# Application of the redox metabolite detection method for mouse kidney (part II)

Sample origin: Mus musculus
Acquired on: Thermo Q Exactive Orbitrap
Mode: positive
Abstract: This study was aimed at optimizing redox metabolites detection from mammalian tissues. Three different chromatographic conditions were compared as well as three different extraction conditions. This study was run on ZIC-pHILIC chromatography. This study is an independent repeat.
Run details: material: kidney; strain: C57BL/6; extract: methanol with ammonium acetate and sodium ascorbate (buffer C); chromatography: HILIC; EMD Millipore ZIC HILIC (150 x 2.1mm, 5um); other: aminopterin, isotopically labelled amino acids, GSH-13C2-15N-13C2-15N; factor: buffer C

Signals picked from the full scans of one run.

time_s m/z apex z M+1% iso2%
646 444.067 4.4e5 - - -
646 689.204 3.4e5 - - -
646 689.126 3.2e5 - - -
646 295.059 2.6e5 - - -
646 688.972 2.6e5 - - -
646 814.239 2.3e5 - - -
646 297.144 2.1e5 - - -
646 653.131 2.1e5 - - -
646 472.578 1.9e5 - - -
646 312.116 1.7e5 - - -
646 325.070 1.5e5 - - -
646 446.090 1.3e5 - - -
646 444.568 1.1e5 - - -
646 318.202 1.0e5 - - -
646 318.122 9.6e4 - - -
648 223.074 1.3e6 1 7 -
648 268.048 7.3e5 - - -
648 226.128 6.3e5 - - -
648 522.203 5.3e5 1 22 -
648 459.115 4.4e5 - - -
648 289.175 4.2e5 - - -
648 304.150 2.8e5 - - -
648 261.037 2.7e5 - - -
648 279.047 2.6e5 - - -
648 360.140 2.1e5 - - -
648 257.053 2.0e5 - - -
648 304.186 2.0e5 - - -
648 330.079 1.4e5 - - -
648 298.096 1.2e5 - - -
648 139.112 9.3e4 - - -
648 296.127 8.5e4 - - -
650 274.176 1.3e6 1 10 -
650 339.139 1.0e6 1 10 -
650 348.140 7.8e5 - - -
650 377.112 4.8e5 - - -
650 527.158 4.1e5 - - -
650 688.895 3.1e5 - - -
650 112.050 2.5e5 - - -
650 746.135 2.3e5 - - -
650 528.187 2.2e5 - - -
650 588.087 1.9e5 - - -
650 227.059 1.8e5 - - -
650 120.065 1.6e5 - - -
650 244.066 1.4e5 - - -
650 140.995 1.3e5 - - -
650 398.109 1.2e5 - - -
650 378.151 1.2e5 - - -
650 397.145 1.1e5 - - -
650 232.043 1.1e5 - - -
650 325.113 1.1e5 - - -
650 191.139 1.1e5 - - -
650 403.232 8.0e4 - - -
650 434.334 7.9e4 - - -
651 746.052 1.1e5 - - -
652 233.149 8.5e5 - - -
652 273.036 7.6e5 - - -
652 237.015 6.5e5 - - -
652 219.005 6.5e5 - - -
652 313.029 3.4e5 - - -
652 122.027 1.7e5 - - -
652 179.048 1.4e5 - - -
652 663.087 1.4e5 - - -
652 255.026 1.3e5 - - -
652 279.071 1.2e5 - - -
652 530.151 1.0e5 - - -
652 226.180 8.5e4 - - -
654 411.074 8.3e5 1 15 -
654 275.171 7.2e5 - - -
654 219.026 6.0e5 - - -
654 453.198 5.3e5 1 25 -
654 308.127 5.3e5 1 19 -
654 411.114 3.3e5 - - -
654 252.053 2.4e5 - - -
654 130.086 2.1e5 - - -
654 469.050 2.1e5 - - -
654 235.128 1.8e5 - - -
654 214.047 1.8e5 - - -
654 84.044 1.5e5 - - -
654 310.176 1.4e5 - - -
654 97.028 1.3e5 - - -
654 366.133 1.3e5 - - -
654 333.086 1.2e5 - - -
654 84.081 1.1e5 - - -
654 386.146 1.0e5 - - -
654 525.016 9.4e4 - - -
654 399.081 9.2e4 - - -
655 746.302 6.4e5 - - -
655 746.386 5.5e5 - - -
656 508.003 9.6e5 - - -
656 948.214 5.0e5 2 99 -
656 947.963 4.0e5 2 143 -
656 273.144 3.9e5 - - -
656 389.068 3.9e5 - - -
656 279.154 3.7e5 - - -
656 813.965 3.6e5 - - -
656 152.071 3.6e5 - - -
656 315.095 3.6e5 - - -
656 814.148 3.5e5 - - -
656 176.037 3.5e5 - - -
656 529.971 3.3e5 - - -
656 144.065 2.9e5 - - -
656 279.112 2.6e5 - - -
656 746.636 2.4e5 - - -
656 165.087 2.3e5 - - -
656 214.091 2.3e5 - - -
656 261.144 2.3e5 - - -
656 260.044 2.3e5 - - -
656 346.041 2.2e5 - - -
656 758.570 1.8e5 - - -
656 147.113 1.8e5 - - -
656 330.166 1.8e5 - - -
656 244.079 1.6e5 - - -
656 230.027 1.6e5 - - -
656 404.214 1.5e5 - - -
656 331.036 1.5e5 - - -
656 248.983 1.4e5 - - -
656 76.039 1.2e5 - - -
656 384.176 1.2e5 - - -
656 427.039 1.1e5 - - -
656 614.143 1.0e5 - - -
659 368.122 8.1e5 - - -
659 562.155 5.7e5 1 21 -
659 400.146 4.4e5 - - -
659 746.553 3.1e5 - - -
659 421.156 3.0e5 - - -
659 255.101 2.4e5 - - -
659 303.047 2.4e5 - - -
659 306.082 1.9e5 - - -
659 423.040 1.6e5 - - -
659 423.117 1.4e5 - - -
659 579.103 1.2e5 - - -
659 282.145 1.2e5 - - -
659 426.991 1.0e5 - - -
659 180.087 8.4e4 - - -
661 589.045 6.4e5 - - -
661 257.124 4.9e5 - - -
661 274.014 4.3e5 - - -
661 246.145 4.0e5 - - -
661 254.087 3.5e5 - - -
661 424.041 3.4e5 - - -
661 104.078 2.8e5 - - -
661 293.134 2.7e5 - - -
661 567.063 1.8e5 - - -
661 814.238 1.7e5 - - -
661 335.054 1.4e5 - - -
661 251.069 1.4e5 - - -
661 297.108 1.4e5 - - -
661 509.006 1.0e5 - - -
661 570.999 9.5e4 - - -
663 654.061 4.1e5 - - -
663 689.127 3.3e5 - - -
663 395.025 2.6e5 - - -
663 261.180 2.4e5 - - -
663 191.066 2.2e5 - - -
663 304.161 1.5e5 - - -
663 97.028 1.5e5 - - -
663 160.060 1.3e5 - - -
663 412.051 1.1e5 - - -
663 328.011 9.9e4 - - -
663 126.022 9.3e4 - - -
664 746.134 2.0e5 - - -
665 506.099 9.8e5 1 19 -
665 500.100 4.5e5 - - -
665 746.218 4.2e5 - - -
665 689.357 3.2e5 - - -
665 391.182 2.9e5 - - -
665 391.146 1.9e5 - - -
665 382.100 1.8e5 - - -
665 265.139 1.8e5 - - -
665 271.140 1.7e5 - - -
665 238.099 1.4e5 - - -
665 353.134 1.4e5 - - -
665 165.055 1.3e5 - - -
665 181.008 1.3e5 - - -
665 333.140 1.3e5 - - -
665 128.071 1.2e5 - - -
665 356.106 1.2e5 - - -
665 139.112 9.4e4 - - -
667 483.182 4.6e5 1 32 -
667 288.155 4.4e5 - - -
667 538.083 3.9e5 - - -
667 291.119 2.9e5 - - -
667 505.084 2.1e5 - - -
667 90.091 1.4e5 - - -
667 313.143 1.3e5 - - -
667 136.076 1.1e5 - - -
669 396.069 1.2e6 1 20 -
669 727.123 8.3e5 1 33 -
669 305.182 7.7e5 1 16 -
669 715.220 5.0e5 1 28 -
669 721.171 4.5e5 1 26 -
669 307.150 4.3e5 - - -
669 88.076 3.2e5 - - -
669 104.101 3.2e5 - - -
669 182.081 2.8e5 - - -
669 448.167 2.7e5 - - -
669 749.105 2.3e5 - - -
669 442.043 2.0e5 - - -
669 293.170 1.8e5 - - -
669 746.719 1.4e5 - - -
